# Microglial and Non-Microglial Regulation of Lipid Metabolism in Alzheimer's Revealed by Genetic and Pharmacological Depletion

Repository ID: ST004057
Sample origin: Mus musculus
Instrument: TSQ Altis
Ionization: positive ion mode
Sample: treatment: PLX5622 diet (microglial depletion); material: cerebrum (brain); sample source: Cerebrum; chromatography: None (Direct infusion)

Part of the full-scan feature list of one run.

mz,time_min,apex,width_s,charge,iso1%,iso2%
608.9,1.34,1.7e5,12,-,-,-
612.6,1.34,1.5e5,10,-,-,-
664.5,1.34,1.5e5,17,-,-,-
884.7,1.35,4.0e5,55,-,-,-
688.8,1.35,3.4e5,36,-,-,-
654.6,1.35,3.0e5,29,-,-,-
967.8,1.35,2.1e5,12,-,-,-
923.9,1.35,2.1e5,47,-,-,-
626.1,1.35,2.1e5,21,-,-,-
939.0,1.35,2.1e5,38,-,-,-
663.2,1.35,1.9e5,35,-,-,-
887.1,1.35,1.8e5,9,-,-,-
640.6,1.35,1.5e5,10,-,-,-
617.8,1.35,1.3e5,10,-,-,-
689.9,1.36,3.4e5,38,-,-,-
728.9,1.36,3.1e5,17,-,-,-
895.0,1.36,2.4e5,22,-,-,-
901.0,1.36,2.2e5,9,-,-,-
968.6,1.36,2.1e5,16,-,-,-
879.3,1.36,1.9e5,12,-,-,-
668.2,1.36,1.8e5,25,-,-,-
703.1,1.36,1.7e5,10,-,-,-
685.6,1.36,1.5e5,4,-,-,-
620.1,1.36,1.4e5,29,-,-,-
938.4,1.38,2.2e5,29,-,-,-
904.9,1.38,2.1e5,5,-,-,-
995.8,1.38,2.1e5,36,-,-,-
646.9,1.38,2.0e5,14,-,-,-
826.7,1.39,4.1e5,44,-,-,-
717.5,1.39,3.2e5,19,-,-,-
996.7,1.39,2.1e5,19,-,-,-
983.5,1.39,2.0e5,26,-,-,-
945.3,1.39,2.0e5,15,-,-,-
643.1,1.39,1.5e5,26,-,-,-
609.6,1.39,1.4e5,14,-,-,-
859.3,1.40,2.9e5,26,-,-,-
649.3,1.40,2.8e5,10,-,-,-
667.1,1.40,2.7e5,29,-,-,-
619.3,1.40,1.9e5,11,-,-,-
678.8,1.40,1.5e5,10,-,-,-
